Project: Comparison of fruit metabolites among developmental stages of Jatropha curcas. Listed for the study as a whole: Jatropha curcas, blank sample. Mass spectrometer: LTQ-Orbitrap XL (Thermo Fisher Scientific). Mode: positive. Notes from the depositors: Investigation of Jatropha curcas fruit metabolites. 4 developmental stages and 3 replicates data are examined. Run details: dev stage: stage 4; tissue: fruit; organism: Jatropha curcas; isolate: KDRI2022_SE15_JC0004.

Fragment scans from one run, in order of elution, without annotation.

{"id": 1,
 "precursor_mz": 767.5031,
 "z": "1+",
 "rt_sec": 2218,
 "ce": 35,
 "mass": [636.2971, 654.2597, 722.2440, 723.3301, 731.4037, 732.3598, 739.3253, 740.2904, 749.3301, 750.4366],
 "rel": [0.046, 0.068, 0.046, 0.033, 0.060, 0.022, 0.084, 0.018, 1.000, 0.324]}

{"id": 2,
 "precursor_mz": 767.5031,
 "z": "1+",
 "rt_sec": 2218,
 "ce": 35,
 "mass": [636.2916, 654.2929, 655.2819, 722.2946, 723.3411, 731.3492, 739.2632, 749.3078, 750.3098, 751.3373],
 "rel": [0.027, 0.062, 0.023, 0.033, 0.033, 0.043, 0.075, 1.000, 0.348, 0.077]}

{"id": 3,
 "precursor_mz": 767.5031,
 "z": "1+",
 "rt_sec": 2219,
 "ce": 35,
 "mass": [654.3150, 655.2905, 722.1257, 723.2943, 731.4560, 739.3129, 740.3342, 749.3555, 750.3625, 751.3104],
 "rel": [0.055, 0.027, 0.037, 0.040, 0.038, 0.068, 0.039, 1.000, 0.493, 0.110]}

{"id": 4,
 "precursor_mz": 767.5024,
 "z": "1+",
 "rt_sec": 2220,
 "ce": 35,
 "mass": [636.2213, 654.2696, 722.2942, 723.2902, 731.4166, 732.5186, 739.2421, 748.7256, 749.3383, 750.3255],
 "rel": [0.040, 0.079, 0.055, 0.024, 0.057, 0.025, 0.083, 0.077, 1.000, 0.348]}

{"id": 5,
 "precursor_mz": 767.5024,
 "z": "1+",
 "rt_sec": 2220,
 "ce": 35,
 "mass": [636.2780, 654.2484, 722.2370, 723.3394, 731.3987, 739.2538, 740.2767, 749.3466, 750.3441, 751.3873],
 "rel": [0.027, 0.068, 0.037, 0.040, 0.041, 0.074, 0.026, 1.000, 0.343, 0.068]}

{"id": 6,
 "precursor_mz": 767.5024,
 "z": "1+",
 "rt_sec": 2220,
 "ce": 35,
 "mass": [654.2272, 655.2513, 722.2525, 723.2887, 731.4764, 739.2575, 740.2859, 749.3494, 750.3716, 751.3476],
 "rel": [0.055, 0.031, 0.037, 0.035, 0.032, 0.054, 0.051, 1.000, 0.529, 0.123]}

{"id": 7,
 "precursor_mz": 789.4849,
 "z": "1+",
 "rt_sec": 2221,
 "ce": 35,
 "mass": [648.5086, 717.5306, 718.5052, 727.4449, 745.4669, 746.5632, 761.4880, 762.5717, 771.4792, 772.4839],
 "rel": [0.030, 0.140, 0.037, 0.085, 1.000, 0.243, 0.367, 0.094, 0.332, 0.090]}

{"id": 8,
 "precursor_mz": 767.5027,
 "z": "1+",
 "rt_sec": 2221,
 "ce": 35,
 "mass": [636.2558, 654.1354, 655.2995, 721.4364, 722.2985, 723.2206, 731.3609, 739.2757, 749.3292, 750.3544],
 "rel": [0.031, 0.064, 0.029, 0.029, 0.040, 0.028, 0.040, 0.072, 1.000, 0.335]}

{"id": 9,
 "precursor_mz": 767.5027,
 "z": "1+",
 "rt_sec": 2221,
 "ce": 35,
 "mass": [636.3268, 654.2952, 722.2939, 723.4016, 731.3775, 739.2235, 740.3331, 749.3018, 750.3370, 751.3214],
 "rel": [0.026, 0.057, 0.045, 0.034, 0.043, 0.081, 0.028, 1.000, 0.360, 0.075]}

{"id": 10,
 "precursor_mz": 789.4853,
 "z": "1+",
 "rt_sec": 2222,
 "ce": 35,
 "mass": [648.4442, 717.4210, 718.5981, 727.3682, 745.4725, 746.5806, 761.4749, 762.4966, 771.4969, 772.4955],
 "rel": [0.032, 0.133, 0.037, 0.077, 1.000, 0.254, 0.342, 0.087, 0.342, 0.081]}

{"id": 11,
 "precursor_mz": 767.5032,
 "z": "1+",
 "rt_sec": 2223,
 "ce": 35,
 "mass": [636.2259, 654.2294, 655.2237, 722.2889, 723.3003, 731.3965, 739.2658, 740.3657, 749.3389, 750.3419],
 "rel": [0.038, 0.077, 0.024, 0.039, 0.029, 0.060, 0.088, 0.022, 1.000, 0.327]}

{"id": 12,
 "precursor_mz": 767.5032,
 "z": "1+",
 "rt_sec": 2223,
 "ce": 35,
 "mass": [636.2728, 654.2386, 655.2296, 722.3111, 723.2999, 731.4111, 739.3287, 749.3408, 750.3447, 751.3452],
 "rel": [0.029, 0.060, 0.024, 0.034, 0.040, 0.052, 0.081, 1.000, 0.364, 0.073]}

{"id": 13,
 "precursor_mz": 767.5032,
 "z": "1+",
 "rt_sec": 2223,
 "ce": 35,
 "mass": [654.2433, 655.2757, 722.1901, 723.2593, 731.3945, 739.2862, 740.3483, 749.3304, 750.3735, 751.3113],
 "rel": [0.055, 0.029, 0.030, 0.036, 0.033, 0.071, 0.046, 1.000, 0.524, 0.113]}

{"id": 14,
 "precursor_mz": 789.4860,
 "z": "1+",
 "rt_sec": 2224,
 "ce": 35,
 "mass": [648.4594, 717.4800, 718.4895, 727.4520, 745.4774, 746.5782, 761.4897, 762.6072, 771.4739, 772.4955],
 "rel": [0.030, 0.130, 0.035, 0.088, 1.000, 0.221, 0.364, 0.076, 0.316, 0.090]}

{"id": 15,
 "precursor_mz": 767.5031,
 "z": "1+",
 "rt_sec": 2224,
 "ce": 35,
 "mass": [636.2943, 654.2565, 722.1907, 723.3236, 731.4218, 732.4648, 739.2199, 740.3834, 749.3680, 750.3270],
 "rel": [0.034, 0.070, 0.049, 0.027, 0.044, 0.022, 0.076, 0.021, 1.000, 0.311]}

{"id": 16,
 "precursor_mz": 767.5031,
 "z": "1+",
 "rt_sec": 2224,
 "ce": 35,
 "mass": [636.2979, 654.2360, 655.2537, 722.3732, 723.3386, 731.4367, 739.3068, 749.2956, 750.3608, 751.4396],
 "rel": [0.032, 0.060, 0.025, 0.037, 0.029, 0.051, 0.081, 1.000, 0.369, 0.079]}

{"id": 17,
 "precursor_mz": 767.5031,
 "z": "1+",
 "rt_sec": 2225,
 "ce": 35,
 "mass": [654.2464, 655.3019, 722.3233, 723.3227, 731.4109, 739.3062, 740.3989, 749.3372, 750.3716, 751.3784],
 "rel": [0.059, 0.031, 0.032, 0.036, 0.036, 0.074, 0.035, 1.000, 0.487, 0.118]}

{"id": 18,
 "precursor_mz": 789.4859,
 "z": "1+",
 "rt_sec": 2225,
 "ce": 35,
 "mass": [648.4194, 717.4172, 718.4756, 727.4889, 745.4361, 746.4761, 761.4928, 762.5175, 771.4644, 772.4996],
 "rel": [0.026, 0.149, 0.039, 0.095, 1.000, 0.227, 0.345, 0.096, 0.333, 0.077]}

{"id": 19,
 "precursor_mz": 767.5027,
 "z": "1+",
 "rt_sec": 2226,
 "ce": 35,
 "mass": [609.2772, 636.2581, 654.2164, 722.2665, 723.2579, 731.3914, 739.2570, 740.3876, 749.3292, 750.3266],
 "rel": [0.021, 0.039, 0.066, 0.048, 0.030, 0.052, 0.070, 0.023, 1.000, 0.315]}

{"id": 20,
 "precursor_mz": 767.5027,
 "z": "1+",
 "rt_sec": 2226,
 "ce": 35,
 "mass": [636.1831, 654.2176, 722.2354, 723.3329, 731.3472, 739.2456, 740.3362, 749.3035, 750.3447, 751.3207],
 "rel": [0.026, 0.064, 0.046, 0.035, 0.042, 0.078, 0.029, 1.000, 0.343, 0.080]}

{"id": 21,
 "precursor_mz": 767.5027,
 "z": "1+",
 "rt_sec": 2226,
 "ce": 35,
 "mass": [654.2631, 655.3096, 722.3749, 723.2923, 731.4260, 739.2958, 740.4000, 749.3575, 750.3347, 751.3359],
 "rel": [0.056, 0.025, 0.036, 0.032, 0.038, 0.073, 0.039, 1.000, 0.441, 0.098]}

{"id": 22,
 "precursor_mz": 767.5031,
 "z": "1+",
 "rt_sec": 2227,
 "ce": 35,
 "mass": [636.2545, 654.2443, 721.3629, 722.2436, 723.3004, 731.4324, 739.2862, 740.2962, 749.3305, 750.3322],
 "rel": [0.036, 0.072, 0.022, 0.040, 0.034, 0.050, 0.089, 0.022, 1.000, 0.316]}

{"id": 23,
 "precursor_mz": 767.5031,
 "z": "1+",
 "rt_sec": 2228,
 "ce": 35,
 "mass": [654.2594, 655.2849, 722.2567, 723.2949, 731.3507, 739.2641, 740.3179, 749.3575, 750.3765, 751.4351],
 "rel": [0.065, 0.028, 0.043, 0.028, 0.043, 0.075, 0.034, 1.000, 0.342, 0.061]}

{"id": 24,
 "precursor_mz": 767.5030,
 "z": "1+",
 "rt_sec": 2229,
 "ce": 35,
 "mass": [636.3506, 654.2931, 655.3174, 721.4182, 722.3160, 723.3055, 731.4699, 739.2422, 749.3314, 750.4241],
 "rel": [0.038, 0.074, 0.021, 0.025, 0.043, 0.027, 0.052, 0.086, 1.000, 0.311]}

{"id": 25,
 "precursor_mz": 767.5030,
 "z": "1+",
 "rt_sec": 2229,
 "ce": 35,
 "mass": [636.3435, 654.3220, 722.3043, 723.3552, 731.4052, 739.2395, 740.3616, 749.3226, 750.3251, 751.3508],
 "rel": [0.023, 0.074, 0.040, 0.038, 0.036, 0.072, 0.027, 1.000, 0.359, 0.066]}

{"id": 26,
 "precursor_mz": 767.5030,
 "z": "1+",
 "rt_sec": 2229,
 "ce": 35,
 "mass": [654.3079, 655.3480, 722.2726, 723.3755, 731.4377, 739.3073, 740.3622, 749.3573, 750.3109, 751.3470],
 "rel": [0.051, 0.024, 0.033, 0.031, 0.034, 0.061, 0.029, 1.000, 0.398, 0.091]}

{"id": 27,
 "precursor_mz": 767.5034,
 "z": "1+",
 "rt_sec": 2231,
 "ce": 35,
 "mass": [636.2446, 654.2193, 655.2809, 721.3911, 722.3162, 723.2464, 731.4529, 739.2949, 749.3362, 750.4088],
 "rel": [0.035, 0.070, 0.023, 0.023, 0.036, 0.031, 0.054, 0.070, 1.000, 0.328]}

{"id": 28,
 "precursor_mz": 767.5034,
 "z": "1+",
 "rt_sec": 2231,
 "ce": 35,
 "mass": [636.2340, 654.2361, 655.2385, 722.3232, 723.3149, 731.3723, 739.3255, 749.3083, 750.3563, 751.4058],
 "rel": [0.025, 0.061, 0.027, 0.036, 0.028, 0.043, 0.066, 1.000, 0.358, 0.074]}

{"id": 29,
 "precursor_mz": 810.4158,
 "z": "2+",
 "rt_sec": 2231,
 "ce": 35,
 "mass": [666.0854, 680.0412, 681.0516, 722.7448, 736.5560, 737.5450, 788.0204, 801.8416, 1164.4459, 1165.4307],
 "rel": [0.127, 0.437, 0.102, 0.130, 1.000, 0.215, 0.154, 0.139, 0.156, 0.104]}

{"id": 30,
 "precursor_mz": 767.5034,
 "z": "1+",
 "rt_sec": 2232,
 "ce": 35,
 "mass": [611.2838, 638.3732, 656.3603, 723.2116, 724.2523, 733.4431, 741.4012, 749.5672, 750.7036, 751.3430],
 "rel": [0.015, 0.031, 0.051, 0.023, 0.045, 0.047, 0.066, 0.029, 0.111, 1.000]}

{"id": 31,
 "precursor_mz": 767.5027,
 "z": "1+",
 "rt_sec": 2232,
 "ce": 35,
 "mass": [636.2760, 654.2631, 655.2725, 722.1965, 723.3287, 731.3918, 732.4660, 739.2053, 749.3250, 750.3010],
 "rel": [0.031, 0.073, 0.021, 0.044, 0.034, 0.050, 0.025, 0.069, 1.000, 0.308]}

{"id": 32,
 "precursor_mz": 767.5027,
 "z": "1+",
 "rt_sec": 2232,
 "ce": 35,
 "mass": [636.2603, 654.2360, 722.3429, 723.3196, 731.3670, 739.2545, 740.2705, 749.3353, 750.3580, 751.3602],
 "rel": [0.024, 0.067, 0.038, 0.037, 0.043, 0.079, 0.026, 1.000, 0.375, 0.063]}

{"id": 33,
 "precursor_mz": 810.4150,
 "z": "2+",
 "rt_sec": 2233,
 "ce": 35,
 "mass": [666.0278, 680.0479, 681.0646, 722.6005, 736.5453, 737.5064, 788.5496, 801.8461, 1164.4308, 1165.5315],
 "rel": [0.115, 0.532, 0.115, 0.136, 1.000, 0.214, 0.098, 0.167, 0.207, 0.115]}

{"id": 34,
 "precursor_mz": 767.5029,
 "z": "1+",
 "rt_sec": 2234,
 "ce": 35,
 "mass": [636.2967, 654.2737, 722.1746, 723.2698, 731.3976, 732.4488, 739.3453, 740.4693, 749.3184, 750.3704],
 "rel": [0.031, 0.074, 0.040, 0.031, 0.054, 0.022, 0.080, 0.023, 1.000, 0.336]}

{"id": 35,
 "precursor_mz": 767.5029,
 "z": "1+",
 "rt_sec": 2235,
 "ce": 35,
 "mass": [654.2408, 655.2850, 722.3958, 723.3804, 731.3891, 739.3021, 740.3562, 749.3256, 750.3347, 751.4380],
 "rel": [0.061, 0.028, 0.047, 0.029, 0.048, 0.081, 0.027, 1.000, 0.361, 0.075]}

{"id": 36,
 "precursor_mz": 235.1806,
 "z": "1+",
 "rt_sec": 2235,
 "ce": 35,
 "mass": [86.0782, 87.0471, 166.0532],
 "rel": [1.000, 0.542, 0.047]}

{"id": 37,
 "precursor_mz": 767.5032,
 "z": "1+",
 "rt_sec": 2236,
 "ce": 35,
 "mass": [609.2972, 636.2849, 654.2300, 722.2335, 723.3502, 731.4013, 732.5038, 739.3181, 749.3255, 750.3575],
 "rel": [0.027, 0.037, 0.071, 0.044, 0.024, 0.057, 0.024, 0.079, 1.000, 0.326]}

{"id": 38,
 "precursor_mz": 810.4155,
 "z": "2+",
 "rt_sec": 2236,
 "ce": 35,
 "mass": [666.0893, 679.8597, 680.6131, 722.5805, 736.3231, 737.1330, 788.3745, 801.7427, 1164.4866, 1165.4951],
 "rel": [0.233, 0.459, 0.487, 0.208, 1.000, 0.985, 0.323, 0.214, 0.304, 0.193]}

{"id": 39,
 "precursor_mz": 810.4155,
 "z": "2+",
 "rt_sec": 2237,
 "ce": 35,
 "mass": [666.4775, 680.3016, 722.7642, 736.4410, 737.0994, 788.3210, 802.3452, 1164.4124, 1165.4459, 1222.5455],
 "rel": [0.153, 0.819, 0.161, 0.465, 1.000, 0.178, 0.694, 0.141, 0.247, 0.104]}

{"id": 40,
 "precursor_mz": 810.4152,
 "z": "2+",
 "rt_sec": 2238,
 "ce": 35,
 "mass": [665.8256, 679.8547, 680.5751, 722.5967, 736.3638, 737.1236, 787.8696, 802.0175, 1164.4099, 1165.5123],
 "rel": [0.128, 0.459, 0.431, 0.210, 1.000, 0.854, 0.149, 0.163, 0.317, 0.181]}

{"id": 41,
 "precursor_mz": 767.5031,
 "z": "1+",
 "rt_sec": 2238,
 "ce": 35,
 "mass": [609.3111, 636.2327, 654.2023, 722.1972, 723.2544, 731.3847, 732.4334, 739.3160, 749.3063, 750.3332],
 "rel": [0.023, 0.045, 0.067, 0.052, 0.031, 0.057, 0.024, 0.084, 1.000, 0.328]}

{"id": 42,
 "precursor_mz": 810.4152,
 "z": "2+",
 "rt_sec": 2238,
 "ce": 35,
 "mass": [666.0178, 679.7844, 680.5403, 736.6115, 737.5643, 788.5175, 801.7541, 802.4958, 1164.4463, 1165.4630],
 "rel": [0.119, 0.244, 0.244, 1.000, 0.236, 0.082, 0.286, 0.083, 0.199, 0.114]}

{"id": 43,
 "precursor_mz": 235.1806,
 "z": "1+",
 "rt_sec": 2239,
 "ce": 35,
 "mass": [86.0521, 87.0302, 166.0239],
 "rel": [1.000, 0.533, 0.055]}

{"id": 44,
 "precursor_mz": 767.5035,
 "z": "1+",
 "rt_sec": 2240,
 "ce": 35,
 "mass": [636.2528, 654.3163, 721.3944, 722.2734, 723.1796, 731.4040, 739.2722, 740.3600, 749.3299, 750.3554],
 "rel": [0.030, 0.058, 0.023, 0.045, 0.032, 0.052, 0.091, 0.024, 1.000, 0.342]}

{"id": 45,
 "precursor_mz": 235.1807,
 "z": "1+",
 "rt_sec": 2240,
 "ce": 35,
 "mass": [86.0369, 87.0727],
 "rel": [1.000, 0.058]}

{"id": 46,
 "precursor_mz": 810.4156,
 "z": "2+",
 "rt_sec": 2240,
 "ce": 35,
 "mass": [666.2691, 680.1166, 681.0347, 736.6877, 737.4536, 788.6934, 801.7855, 802.4623, 1164.4509, 1165.4465],
 "rel": [0.147, 0.574, 0.150, 1.000, 0.285, 0.177, 0.287, 0.417, 0.159, 0.199]}

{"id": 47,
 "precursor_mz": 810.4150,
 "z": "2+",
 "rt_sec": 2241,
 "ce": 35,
 "mass": [666.0977, 679.7924, 680.4944, 722.6893, 736.3434, 736.9945, 788.0453, 802.1252, 1164.4603, 1165.4202],
 "rel": [0.206, 0.485, 0.489, 0.210, 0.817, 1.000, 0.279, 0.199, 0.313, 0.177]}

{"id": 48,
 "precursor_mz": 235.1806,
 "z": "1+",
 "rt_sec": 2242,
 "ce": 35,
 "mass": [86.0630, 87.1200],
 "rel": [1.000, 0.050]}

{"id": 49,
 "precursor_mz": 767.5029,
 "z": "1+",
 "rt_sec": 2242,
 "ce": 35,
 "mass": [636.3166, 654.2534, 722.2224, 723.3675, 731.4053, 732.5049, 739.2906, 740.3842, 749.3464, 750.3375],
 "rel": [0.043, 0.074, 0.042, 0.030, 0.054, 0.021, 0.068, 0.021, 1.000, 0.316]}

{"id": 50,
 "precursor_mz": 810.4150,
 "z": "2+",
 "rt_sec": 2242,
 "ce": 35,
 "mass": [666.1500, 680.1793, 681.0579, 722.7136, 736.7275, 737.4852, 788.5407, 802.1805, 1164.4608, 1165.4089],
 "rel": [0.168, 0.618, 0.146, 0.135, 1.000, 0.319, 0.188, 0.560, 0.166, 0.195]}

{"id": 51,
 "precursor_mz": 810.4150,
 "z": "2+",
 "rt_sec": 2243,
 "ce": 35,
 "mass": [666.0439, 679.8494, 680.6022, 722.6006, 736.2476, 737.0882, 787.8311, 801.9885, 1164.4974, 1165.4304],
 "rel": [0.214, 0.517, 0.406, 0.247, 0.965, 1.000, 0.164, 0.218, 0.293, 0.169]}

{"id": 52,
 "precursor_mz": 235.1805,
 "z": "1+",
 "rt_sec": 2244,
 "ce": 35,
 "mass": [86.0206, 87.0697],
 "rel": [1.000, 0.066]}

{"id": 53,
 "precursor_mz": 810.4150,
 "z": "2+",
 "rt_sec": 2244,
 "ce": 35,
 "mass": [666.0367, 680.0883, 681.0884, 722.6167, 736.5657, 737.5309, 788.1055, 801.7806, 1164.4431, 1165.4762],
 "rel": [0.116, 0.475, 0.107, 0.126, 1.000, 0.213, 0.167, 0.271, 0.185, 0.105]}

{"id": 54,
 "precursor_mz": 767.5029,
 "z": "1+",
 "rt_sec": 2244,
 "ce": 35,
 "mass": [579.1822, 609.3214, 636.3317, 654.3021, 704.1628, 721.2128, 722.2090, 731.4311, 739.3821, 749.2988],
 "rel": [0.014, 0.016, 0.038, 0.064, 0.015, 0.019, 0.033, 0.057, 0.055, 1.000]}

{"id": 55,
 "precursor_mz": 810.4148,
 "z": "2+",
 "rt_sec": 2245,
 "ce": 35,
 "mass": [680.0224, 680.9993, 736.3467, 737.1313, 788.0034, 801.7130, 1065.4261, 1164.4285, 1165.4248, 1221.4241],
 "rel": [0.780, 0.189, 0.960, 1.000, 0.266, 0.190, 0.162, 0.295, 0.206, 0.156]}

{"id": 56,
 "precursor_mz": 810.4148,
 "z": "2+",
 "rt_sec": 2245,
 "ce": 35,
 "mass": [666.1709, 680.0567, 681.0259, 723.1595, 736.3930, 737.0346, 788.0698, 801.9083, 1164.4845, 1165.5066],
 "rel": [0.223, 0.791, 0.194, 0.144, 1.000, 0.903, 0.265, 0.502, 0.351, 0.194]}

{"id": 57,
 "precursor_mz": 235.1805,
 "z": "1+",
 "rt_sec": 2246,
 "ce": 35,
 "mass": [86.0522, 87.0458],
 "rel": [1.000, 0.062]}

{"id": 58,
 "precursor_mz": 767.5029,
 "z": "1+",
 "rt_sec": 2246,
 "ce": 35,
 "mass": [609.2719, 636.3285, 654.2169, 704.1675, 721.2927, 722.2708, 723.3791, 731.4333, 739.2469, 749.3144],
 "rel": [0.020, 0.038, 0.072, 0.014, 0.018, 0.037, 0.011, 0.055, 0.070, 1.000]}

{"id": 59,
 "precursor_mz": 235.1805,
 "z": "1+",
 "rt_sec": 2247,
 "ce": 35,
 "mass": [86.0411, 87.0786],
 "rel": [1.000, 0.057]}

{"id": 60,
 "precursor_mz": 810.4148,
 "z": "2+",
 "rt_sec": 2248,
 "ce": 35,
 "mass": [680.0605, 681.0191, 736.3436, 737.1575, 787.8762, 788.5904, 801.7808, 1065.4524, 1164.4653, 1165.5127],
 "rel": [0.805, 0.164, 0.993, 1.000, 0.157, 0.148, 0.373, 0.136, 0.293, 0.188]}

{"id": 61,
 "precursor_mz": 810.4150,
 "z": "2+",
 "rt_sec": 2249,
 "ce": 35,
 "mass": [665.7647, 666.6508, 680.0430, 681.0553, 736.3179, 737.0125, 787.8969, 801.9571, 1164.3831, 1165.4971],
 "rel": [0.128, 0.145, 0.815, 0.158, 0.872, 1.000, 0.201, 0.208, 0.323, 0.178]}

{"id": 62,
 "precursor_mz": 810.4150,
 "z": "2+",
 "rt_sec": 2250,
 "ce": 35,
 "mass": [680.0493, 680.8576, 722.5770, 736.3510, 737.1277, 788.1036, 801.8952, 1164.4111, 1165.4519, 1221.4960],
 "rel": [0.735, 0.145, 0.173, 1.000, 1.000, 0.260, 0.541, 0.323, 0.184, 0.135]}

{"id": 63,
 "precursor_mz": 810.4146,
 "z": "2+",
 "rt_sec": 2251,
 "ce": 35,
 "mass": [666.0726, 679.7584, 680.5970, 722.6142, 736.5651, 737.5751, 788.5306, 801.7635, 1164.4017, 1165.4899],
 "rel": [0.135, 0.282, 0.299, 0.138, 1.000, 0.165, 0.097, 0.136, 0.164, 0.130]}

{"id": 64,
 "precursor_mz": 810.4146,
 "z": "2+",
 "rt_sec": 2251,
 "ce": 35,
 "mass": [666.0771, 680.0406, 681.0734, 722.6077, 736.5613, 737.4969, 788.1462, 801.7560, 1164.4128, 1165.5129],
 "rel": [0.130, 0.440, 0.120, 0.117, 1.000, 0.201, 0.137, 0.204, 0.168, 0.121]}

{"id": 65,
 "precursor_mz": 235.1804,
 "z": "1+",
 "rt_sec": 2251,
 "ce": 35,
 "mass": [86.0664, 87.0531],
 "rel": [1.000, 0.062]}

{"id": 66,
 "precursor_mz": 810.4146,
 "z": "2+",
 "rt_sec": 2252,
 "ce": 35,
 "mass": [666.0469, 679.8134, 680.4902, 736.2912, 737.0840, 787.8586, 802.0016, 1065.4666, 1164.4470, 1165.4910],
 "rel": [0.222, 0.428, 0.473, 0.934, 1.000, 0.183, 0.180, 0.133, 0.304, 0.184]}

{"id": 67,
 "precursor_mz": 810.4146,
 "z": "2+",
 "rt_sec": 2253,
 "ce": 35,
 "mass": [679.8182, 680.5336, 722.6061, 736.3260, 737.0178, 788.0777, 802.0561, 1164.3801, 1165.4432, 1221.4855],
 "rel": [0.385, 0.458, 0.182, 0.769, 1.000, 0.221, 0.360, 0.288, 0.183, 0.124]}

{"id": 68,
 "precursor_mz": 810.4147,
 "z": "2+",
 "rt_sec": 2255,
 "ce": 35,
 "mass": [680.0538, 681.1430, 722.5361, 736.5237, 737.5689, 787.7512, 788.5413, 801.8635, 1164.4402, 1165.4482],
 "rel": [0.465, 0.110, 0.104, 1.000, 0.258, 0.084, 0.093, 0.276, 0.162, 0.131]}

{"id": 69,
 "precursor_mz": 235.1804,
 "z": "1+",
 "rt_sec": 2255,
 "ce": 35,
 "mass": [86.0471, 87.0696],
 "rel": [1.000, 0.059]}

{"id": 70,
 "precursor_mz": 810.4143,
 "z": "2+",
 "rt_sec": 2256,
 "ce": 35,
 "mass": [666.0117, 679.8136, 680.6196, 736.3492, 737.0643, 788.0700, 801.7392, 1065.5138, 1164.4205, 1165.4739],
 "rel": [0.254, 0.458, 0.554, 1.000, 0.965, 0.287, 0.246, 0.181, 0.354, 0.180]}

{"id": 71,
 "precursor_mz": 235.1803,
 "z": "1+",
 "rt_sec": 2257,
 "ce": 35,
 "mass": [86.0136, 87.0737],
 "rel": [1.000, 0.063]}

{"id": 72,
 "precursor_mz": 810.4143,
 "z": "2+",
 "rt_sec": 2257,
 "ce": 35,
 "mass": [666.1217, 680.0867, 681.0964, 722.6031, 736.3585, 737.1147, 788.0898, 801.8106, 1164.4204, 1165.4934],
 "rel": [0.208, 0.788, 0.204, 0.170, 0.971, 1.000, 0.248, 0.437, 0.279, 0.182]}

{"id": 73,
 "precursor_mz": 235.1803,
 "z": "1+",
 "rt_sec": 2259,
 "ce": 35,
 "mass": [86.0406, 87.0519],
 "rel": [1.000, 0.051]}

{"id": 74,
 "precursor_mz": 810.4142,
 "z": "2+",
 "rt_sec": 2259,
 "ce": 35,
 "mass": [666.0552, 680.0401, 681.0643, 722.6432, 736.5615, 737.5745, 788.5351, 802.1117, 1164.4259, 1165.4717],
 "rel": [0.131, 0.481, 0.116, 0.136, 1.000, 0.222, 0.108, 0.280, 0.200, 0.110]}

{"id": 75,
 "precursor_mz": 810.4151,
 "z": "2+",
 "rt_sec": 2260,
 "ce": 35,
 "mass": [666.0776, 679.8002, 680.5563, 722.5604, 736.2928, 736.9089, 737.5546, 801.9893, 1164.4573, 1165.4634],
 "rel": [0.228, 0.464, 0.601, 0.242, 1.000, 0.856, 0.273, 0.217, 0.385, 0.210]}

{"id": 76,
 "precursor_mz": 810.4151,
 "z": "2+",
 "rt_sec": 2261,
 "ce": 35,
 "mass": [666.0855, 680.0632, 681.0940, 722.5998, 736.5670, 737.5831, 788.0662, 801.7449, 1164.4072, 1165.4893],
 "rel": [0.116, 0.500, 0.135, 0.132, 1.000, 0.225, 0.183, 0.293, 0.200, 0.115]}

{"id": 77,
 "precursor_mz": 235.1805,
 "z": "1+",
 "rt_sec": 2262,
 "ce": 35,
 "mass": [86.0402, 87.0324],
 "rel": [1.000, 0.056]}

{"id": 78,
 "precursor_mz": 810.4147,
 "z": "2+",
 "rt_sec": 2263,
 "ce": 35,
 "mass": [666.0521, 680.0649, 722.5562, 736.2960, 737.0984, 788.1362, 801.7602, 802.4805, 1164.3962, 1165.4871],
 "rel": [0.203, 0.743, 0.181, 0.809, 1.000, 0.278, 0.373, 0.132, 0.281, 0.178]}

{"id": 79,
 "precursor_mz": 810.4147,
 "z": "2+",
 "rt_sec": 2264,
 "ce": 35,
 "mass": [680.0395, 681.0439, 722.6421, 736.5771, 737.6060, 787.8023, 788.5867, 802.0161, 1164.4192, 1165.4974],
 "rel": [0.453, 0.106, 0.119, 1.000, 0.164, 0.083, 0.103, 0.116, 0.179, 0.097]}

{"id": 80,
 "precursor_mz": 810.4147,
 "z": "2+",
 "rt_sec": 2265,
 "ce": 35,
 "mass": [666.1065, 680.0482, 681.0829, 722.6119, 736.3351, 737.1134, 788.0559, 801.7460, 1164.4989, 1165.4851],
 "rel": [0.152, 0.622, 0.136, 0.180, 0.713, 1.000, 0.213, 0.355, 0.258, 0.152]}

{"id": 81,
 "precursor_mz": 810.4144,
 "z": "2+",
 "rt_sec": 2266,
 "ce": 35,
 "mass": [666.0845, 680.0771, 681.0222, 722.5930, 736.2887, 737.0362, 788.1154, 801.8627, 1164.5206, 1165.4738],
 "rel": [0.219, 0.824, 0.172, 0.215, 0.982, 1.000, 0.264, 0.290, 0.256, 0.180]}

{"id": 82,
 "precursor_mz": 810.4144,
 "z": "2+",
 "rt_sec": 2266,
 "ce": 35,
 "mass": [680.0577, 681.1117, 736.3088, 737.0063, 737.9908, 788.1362, 801.9864, 1065.4165, 1164.3965, 1165.4211],
 "rel": [0.773, 0.139, 0.805, 1.000, 0.119, 0.234, 0.479, 0.126, 0.263, 0.152]}

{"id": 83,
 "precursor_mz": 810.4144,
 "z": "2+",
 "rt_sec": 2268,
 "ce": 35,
 "mass": [666.1012, 680.0026, 680.8622, 736.2853, 737.0808, 788.2917, 801.6870, 1065.3809, 1164.4426, 1165.4436],
 "rel": [0.178, 0.758, 0.155, 0.817, 1.000, 0.226, 0.249, 0.145, 0.332, 0.155]}

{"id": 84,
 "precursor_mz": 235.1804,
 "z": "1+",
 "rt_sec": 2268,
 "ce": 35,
 "mass": [86.0570, 87.0641],
 "rel": [1.000, 0.062]}

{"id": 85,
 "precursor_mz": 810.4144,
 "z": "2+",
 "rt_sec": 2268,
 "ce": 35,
 "mass": [666.0628, 679.8332, 680.5256, 722.5434, 736.5370, 737.5298, 788.0849, 801.9243, 1164.4572, 1165.4521],
 "rel": [0.118, 0.239, 0.287, 0.146, 1.000, 0.206, 0.164, 0.354, 0.200, 0.116]}

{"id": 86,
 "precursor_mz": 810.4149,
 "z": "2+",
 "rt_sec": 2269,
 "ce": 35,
 "mass": [679.7584, 680.4643, 722.3569, 723.1132, 736.5610, 737.6169, 801.7260, 1065.4659, 1164.4390, 1165.4824],
 "rel": [0.276, 0.281, 0.092, 0.091, 1.000, 0.163, 0.121, 0.091, 0.211, 0.118]}

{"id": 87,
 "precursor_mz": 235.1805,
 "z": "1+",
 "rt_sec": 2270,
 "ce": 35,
 "mass": [86.0190, 87.0678],
 "rel": [1.000, 0.063]}

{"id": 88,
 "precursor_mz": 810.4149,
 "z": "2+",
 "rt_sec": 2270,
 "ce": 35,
 "mass": [666.0536, 679.8464, 680.5057, 722.6115, 736.3440, 737.1053, 788.0585, 801.7905, 1164.4143, 1165.5067],
 "rel": [0.188, 0.381, 0.450, 0.176, 0.742, 1.000, 0.238, 0.405, 0.271, 0.178]}

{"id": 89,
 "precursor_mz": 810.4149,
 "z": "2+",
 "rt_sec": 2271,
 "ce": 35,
 "mass": [680.0427, 681.0782, 722.6112, 736.5767, 737.6276, 787.7732, 788.5185, 801.7553, 1164.4512, 1165.5348],
 "rel": [0.513, 0.100, 0.134, 1.000, 0.181, 0.116, 0.100, 0.124, 0.204, 0.128]}

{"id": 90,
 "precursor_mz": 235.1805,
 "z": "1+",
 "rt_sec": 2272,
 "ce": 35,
 "mass": [86.0124, 87.0572],
 "rel": [1.000, 0.067]}

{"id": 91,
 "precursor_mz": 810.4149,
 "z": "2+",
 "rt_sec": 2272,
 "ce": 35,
 "mass": [666.2022, 680.3155, 722.9061, 736.7162, 737.4914, 788.5537, 801.7982, 802.5516, 1164.4702, 1165.4452],
 "rel": [0.148, 0.708, 0.192, 1.000, 0.346, 0.178, 0.302, 0.393, 0.167, 0.202]}

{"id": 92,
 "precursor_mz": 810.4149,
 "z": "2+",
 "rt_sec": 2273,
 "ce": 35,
 "mass": [666.0459, 680.0474, 680.9917, 736.3387, 737.0609, 788.0232, 801.7784, 1065.5210, 1164.4347, 1165.4329],
 "rel": [0.190, 0.832, 0.170, 1.000, 0.926, 0.239, 0.229, 0.161, 0.354, 0.182]}

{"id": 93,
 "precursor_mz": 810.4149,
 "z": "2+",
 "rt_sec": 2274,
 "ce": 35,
 "mass": [666.1403, 680.1843, 680.9814, 723.0325, 736.4462, 737.1379, 788.1923, 802.1599, 1164.4535, 1165.4619],
 "rel": [0.181, 0.714, 0.186, 0.156, 0.596, 1.000, 0.226, 0.654, 0.195, 0.286]}

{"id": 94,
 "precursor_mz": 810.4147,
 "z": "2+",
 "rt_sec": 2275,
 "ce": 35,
 "mass": [679.7513, 680.3965, 681.0159, 722.6539, 736.5761, 737.5670, 788.0131, 801.7775, 1164.4048, 1165.5007],
 "rel": [0.239, 0.191, 0.105, 0.128, 1.000, 0.159, 0.156, 0.129, 0.162, 0.109]}

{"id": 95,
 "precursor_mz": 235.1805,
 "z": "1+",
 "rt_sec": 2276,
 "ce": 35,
 "mass": [86.0581, 87.0444],
 "rel": [1.000, 0.062]}

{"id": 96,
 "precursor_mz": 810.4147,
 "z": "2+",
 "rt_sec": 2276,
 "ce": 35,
 "mass": [680.1300, 722.7503, 736.3134, 737.0179, 788.3802, 801.8444, 802.4927, 1065.4486, 1164.3992, 1165.4341],
 "rel": [0.793, 0.222, 0.640, 1.000, 0.250, 0.537, 0.313, 0.139, 0.260, 0.204]}

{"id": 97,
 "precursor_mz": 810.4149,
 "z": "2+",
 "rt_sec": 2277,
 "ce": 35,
 "mass": [666.0643, 679.8098, 680.6461, 722.6456, 736.3744, 737.0853, 788.5035, 802.0182, 1164.4871, 1165.5444],
 "rel": [0.220, 0.424, 0.579, 0.239, 1.000, 0.830, 0.182, 0.167, 0.275, 0.156]}

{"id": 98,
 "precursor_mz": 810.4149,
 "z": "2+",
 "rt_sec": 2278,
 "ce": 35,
 "mass": [666.1219, 680.1216, 680.9922, 722.6893, 736.6641, 737.5032, 801.7902, 802.4576, 1164.4451, 1165.4523],
 "rel": [0.151, 0.533, 0.132, 0.134, 1.000, 0.197, 0.300, 0.292, 0.169, 0.181]}

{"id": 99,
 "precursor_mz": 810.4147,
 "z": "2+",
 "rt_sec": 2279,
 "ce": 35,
 "mass": [666.6415, 679.8035, 680.4982, 736.3508, 737.0550, 788.0599, 801.9420, 1065.4585, 1164.3947, 1165.4973],
 "rel": [0.129, 0.396, 0.432, 1.000, 0.710, 0.223, 0.249, 0.132, 0.251, 0.175]}

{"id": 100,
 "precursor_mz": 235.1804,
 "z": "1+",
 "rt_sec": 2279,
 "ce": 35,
 "mass": [86.0256, 87.0610],
 "rel": [1.000, 0.058]}
